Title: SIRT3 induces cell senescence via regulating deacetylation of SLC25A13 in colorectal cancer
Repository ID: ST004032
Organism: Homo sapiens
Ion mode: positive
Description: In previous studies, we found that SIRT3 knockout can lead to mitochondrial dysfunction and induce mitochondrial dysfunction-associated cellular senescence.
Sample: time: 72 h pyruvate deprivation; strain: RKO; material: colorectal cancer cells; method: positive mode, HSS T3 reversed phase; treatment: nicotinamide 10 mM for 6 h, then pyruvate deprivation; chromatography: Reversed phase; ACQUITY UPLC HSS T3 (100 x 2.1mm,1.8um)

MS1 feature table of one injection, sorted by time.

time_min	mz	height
13.58	167.990	4.1e5
13.59	328.914	4.2e6
13.59	213.982	2.7e6
13.59	287.887	1.2e6
13.59	318.885	9.6e5
13.59	185.023	5.2e5
13.59	197.000	4.8e5
13.59	126.972	4.4e5
13.59	305.898	4.3e5
13.61	171.076	4.5e5
13.61	300.919	4.1e5
13.61	148.086	3.8e5
13.62	77.999	2.1e6
13.62	175.491	6.2e5
13.62	157.005	4.5e5
13.62	138.479	3.9e5
13.62	183.981	3.6e5
13.63	99.011	7.2e5
13.63	105.520	3.8e5
13.65	299.911	1.1e6
13.65	110.060	7.6e5
13.65	114.967	7.3e5
13.65	304.890	7.2e5
13.65	131.035	6.8e5
13.66	115.964	1.9e6
13.66	109.983	5.7e5
13.68	241.001	1.6e6
13.68	174.953	1.2e6
13.68	118.065	6.5e5
13.69	172.956	3.8e6
13.69	147.970	4.0e5
13.71	294.861	3.9e5
13.72	199.974	3.7e6
13.72	127.039	3.2e6
13.72	112.519	8.0e5
13.72	184.002	5.4e5
13.74	225.028	3.5e5
13.78	84.045	5.0e6
13.78	143.039	1.0e6
13.79	112.519	4.7e5
13.81	110.060	1.1e6
13.82	280.914	2.0e6
13.82	284.908	1.2e6
13.82	254.914	1.0e6
13.82	266.937	8.8e5
13.82	286.905	4.1e5
13.82	325.936	3.7e5
13.84	283.909	2.1e6
13.84	258.885	1.7e6
13.84	241.882	1.6e6
13.84	354.839	1.2e6
13.84	353.831	6.8e5
13.84	281.912	5.4e5
13.84	271.917	4.5e5
13.84	253.906	4.1e5
13.84	425.761	3.9e5
13.84	295.941	3.7e5
13.85	110.060	1.2e6
13.90	170.980	6.3e5
13.90	633.950	5.7e5
13.90	90.009	5.4e5
13.91	102.055	2.1e6
13.91	112.519	4.8e5
13.93	110.016	5.8e5
13.96	90.507	1.1e6
13.96	405.007	5.1e5
13.96	328.914	3.9e5
13.96	217.997	3.5e5
13.98	80.050	3.2e6
13.98	304.890	5.0e5
13.99	115.964	1.4e6
13.99	214.039	5.2e5
14.00	169.997	9.8e5
14.07	111.984	1.1e6
14.16	276.895	6.5e5
14.17	197.992	8.5e5
14.20	159.964	4.4e5
